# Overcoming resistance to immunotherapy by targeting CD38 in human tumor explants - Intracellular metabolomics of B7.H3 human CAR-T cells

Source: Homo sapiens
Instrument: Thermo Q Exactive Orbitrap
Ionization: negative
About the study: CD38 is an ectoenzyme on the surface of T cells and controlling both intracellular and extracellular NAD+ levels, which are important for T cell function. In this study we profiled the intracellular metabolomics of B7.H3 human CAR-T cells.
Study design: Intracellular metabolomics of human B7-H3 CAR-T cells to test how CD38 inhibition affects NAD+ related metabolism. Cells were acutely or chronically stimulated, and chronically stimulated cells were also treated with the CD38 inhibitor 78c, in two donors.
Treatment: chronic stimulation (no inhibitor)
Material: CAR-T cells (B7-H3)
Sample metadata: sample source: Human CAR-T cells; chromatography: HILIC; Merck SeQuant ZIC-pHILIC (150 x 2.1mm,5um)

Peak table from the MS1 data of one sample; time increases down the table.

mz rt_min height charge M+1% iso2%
318.073 2.23 2.3e5 - - -
178.050 2.23 1.6e5 - - -
271.045 2.23 1.6e5 - - -
339.083 2.25 3.2e5 - - -
122.024 2.25 2.4e5 - - -
413.063 2.25 1.6e5 - - -
391.081 2.26 1.3e6 1 17 -
207.012 2.28 4.0e5 - - -
129.055 2.30 5.1e5 - - -
135.063 2.30 2.5e5 - - -
199.024 2.32 5.8e5 - - -
229.022 2.32 3.9e5 - - -
93.034 2.32 3.0e5 - - -
134.048 2.32 1.5e5 - - -
136.053 2.34 6.2e5 1 12 -
336.976 2.34 2.7e5 - - -
122.044 2.34 2.6e5 - - -
313.056 2.34 1.5e5 - - -
108.065 2.34 1.5e5 - - -
198.040 2.36 2.1e5 - - -
167.046 2.40 8.7e5 1 19 -
275.067 2.40 2.3e5 - - -
319.056 2.40 2.2e5 - - -
132.056 2.42 8.2e5 - - -
121.052 2.42 5.2e5 - - -
135.060 2.42 4.7e5 - - -
163.062 2.42 4.5e5 - - -
159.067 2.42 3.6e5 - - -
347.017 2.42 3.1e5 - - -
108.020 2.42 2.6e5 - - -
186.078 2.42 1.9e5 - - -
135.097 2.42 1.9e5 - - -
137.060 2.42 1.8e5 - - -
108.045 2.42 1.5e5 - - -
137.035 2.44 1.1e6 1 7 -
259.033 2.44 8.6e5 - - -
213.963 2.44 7.8e5 - - -
135.061 2.44 5.6e5 - - -
507.099 2.44 5.1e5 1 21 -
145.014 2.44 5.1e5 - - -
497.091 2.44 3.5e5 1 18 -
115.003 2.44 2.9e5 - - -
183.041 2.44 2.0e5 - - -
140.035 2.44 1.7e5 - - -
232.924 2.46 9.1e5 - - -
152.035 2.46 4.8e5 - - -
171.067 2.46 4.3e5 - - -
130.041 2.46 2.5e5 - - -
106.017 2.46 1.9e5 - - -
135.014 2.46 1.9e5 - - -
177.078 2.46 1.6e5 - - -
164.891 2.48 1.7e5 - - -
238.054 2.50 1.1e6 1 9 -
162.894 2.50 5.3e5 - - -
160.897 2.50 5.2e5 - - -
120.901 2.50 4.6e5 - - -
419.002 2.50 3.2e5 - - -
411.016 2.50 2.6e5 - - -
172.991 2.50 2.3e5 - - -
151.040 2.50 1.8e5 - - -
116.907 2.52 1.3e6 - - -
143.035 2.52 2.7e5 - - -
149.001 2.54 1.2e6 - - -
113.024 2.55 3.3e5 - - -
74.991 2.57 1.6e5 - - -
317.051 2.57 1.6e5 - - -
135.052 2.59 3.0e5 - - -
92.021 2.61 1.7e5 - - -
148.051 2.63 1.4e6 - - -
121.052 2.63 1.4e6 - - -
163.062 2.63 1.2e6 - - -
131.036 2.63 9.9e5 - - -
171.067 2.63 8.4e5 - - -
175.062 2.63 7.8e5 - - -
159.067 2.63 6.3e5 - - -
125.035 2.63 6.0e5 - - -
202.073 2.63 5.8e5 - - -
82.041 2.63 5.3e5 - - -
179.057 2.63 5.2e5 - - -
177.078 2.63 5.1e5 - - -
162.067 2.63 5.0e5 - - -
107.025 2.63 4.5e5 - - -
186.078 2.63 4.2e5 - - -
152.046 2.63 4.1e5 - - -
176.046 2.63 3.9e5 - - -
110.036 2.63 3.8e5 - - -
172.062 2.63 3.6e5 - - -
173.082 2.63 3.5e5 - - -
127.051 2.63 3.5e5 - - -
216.089 2.63 3.4e5 - - -
191.057 2.63 3.3e5 - - -
97.040 2.63 3.2e5 - - -
225.040 2.63 3.0e5 - - -
225.089 2.63 2.6e5 - - -
162.031 2.63 2.4e5 - - -
169.014 2.63 2.4e5 - - -
203.057 2.63 2.4e5 - - -
177.041 2.63 2.1e5 - - -
108.056 2.63 2.1e5 - - -
217.073 2.63 1.9e5 - - -
